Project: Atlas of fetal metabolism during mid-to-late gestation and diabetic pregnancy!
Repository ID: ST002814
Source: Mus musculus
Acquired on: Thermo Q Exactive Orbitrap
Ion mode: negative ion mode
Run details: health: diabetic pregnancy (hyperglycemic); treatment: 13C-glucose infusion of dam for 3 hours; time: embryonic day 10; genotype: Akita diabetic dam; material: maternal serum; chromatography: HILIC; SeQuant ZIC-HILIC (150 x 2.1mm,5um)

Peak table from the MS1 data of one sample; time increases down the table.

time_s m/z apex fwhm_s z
1024 182.9089 1.4e5 23 -
1024 424.7938 1.4e5 13 -
1024 354.8267 1.3e5 17 -
1024 138.9232 1.2e5 22 -
1024 160.9616 1.2e5 17 -
1024 160.9333 1.1e5 13 -
1024 798.5749 1.1e5 13 -
1024 119.0000 1.1e5 20 -
1024 198.9160 9.9e4 20 -
1024 138.9899 9.4e4 16 -
1024 836.5300 8.6e4 13 -
1024 263.8709 8.2e4 20 -
1024 340.8285 7.8e4 20 -
1024 150.9453 7.3e4 26 -
1027 340.8114 4.8e5 20 -
1027 598.7273 4.8e5 17 -
1027 392.7821 4.7e5 17 -
1027 576.6810 4.5e5 17 1
1027 98.9470 4.3e5 23 -
1027 676.6372 4.3e5 17 -
1027 614.6369 4.0e5 17 -
1027 141.9719 3.7e5 30 -
1027 440.7673 3.6e5 17 -
1027 97.9822 3.4e5 26 -
1027 401.7822 3.3e5 17 -
1027 712.5947 3.1e5 17 -
1027 736.6392 2.8e5 17 -
1027 197.9197 2.7e5 16 -
1027 500.7697 2.7e5 17 -
1027 378.7672 2.6e5 20 -
1027 174.9225 2.5e5 23 -
1027 296.8222 2.4e5 20 -
1027 357.7928 2.2e5 17 -
1027 540.7237 2.1e5 17 -
1027 650.5942 2.1e5 13 -
1027 478.7232 2.0e5 13 -
1027 738.6383 2.0e5 13 -
1027 714.5933 1.9e5 13 -
1027 202.9000 1.8e5 26 -
1027 219.8808 1.7e5 20 -
1027 516.6787 1.7e5 13 -
1027 750.5507 1.6e5 13 -
1027 310.8369 1.6e5 17 -
1027 524.7048 1.6e5 13 -
1027 363.8268 1.6e5 17 -
1027 394.7802 1.5e5 13 -
1027 196.9245 1.5e5 20 -
1027 698.6828 1.5e5 13 -
1027 362.8578 1.5e5 20 -
1027 240.8622 1.4e5 20 -
1027 516.7179 1.4e5 13 -
1027 434.7338 1.4e5 13 -
1027 568.6477 1.3e5 13 -
1027 158.9101 1.3e5 20 -
1027 678.6359 1.3e5 13 -
1027 302.8562 1.3e5 13 -
1027 505.7270 1.2e5 20 -
1027 567.6945 1.2e5 10 -
1027 179.9280 1.1e5 20 -
1027 774.5951 1.1e5 13 -
1027 403.7803 1.0e5 13 -
1027 616.6358 9.6e4 13 -
1027 97.9633 9.0e4 26 -
1027 798.6394 9.0e4 13 -
1027 872.4873 8.8e4 20 -
1027 114.9786 8.1e4 20 -
1027 456.7489 8.0e4 13 -
1030 116.9252 4.6e5 26 -
1030 236.8219 3.7e5 17 -
1030 236.9577 3.0e5 13 -
1030 198.9792 2.5e5 13 -
1030 116.9405 2.5e5 20 -
1030 72.9615 2.3e5 23 -
1030 236.8498 2.2e5 17 -
1030 600.7256 2.2e5 17 -
1030 160.9422 2.1e5 17 -
1030 72.9850 2.1e5 20 -
1030 198.8961 2.0e5 17 -
1030 154.9646 1.9e5 17 -
1030 134.9684 1.9e5 26 -
1030 154.9080 1.8e5 20 -
1030 303.8247 1.8e5 17 -
1030 652.5920 1.7e5 13 -
1030 236.8111 1.1e5 17 -
1030 236.8438 1.1e5 17 -
1030 160.9203 1.1e5 20 -
1030 752.5486 1.1e5 13 -
1030 141.9530 9.9e4 20 -
1030 336.8371 9.0e4 17 -
1030 556.7041 8.8e4 17 -
1030 202.9165 8.2e4 27 -
1030 238.8192 8.0e4 10 -
1030 198.8658 8.0e4 23 -
1030 154.8878 7.0e4 20 -
1030 888.4618 6.2e4 17 -
1034 116.9544 5.2e5 26 -
1034 198.8720 2.8e5 33 -
1034 160.9248 2.8e5 33 -
1034 154.8920 2.3e5 23 -
1034 72.9845 1.5e5 33 -
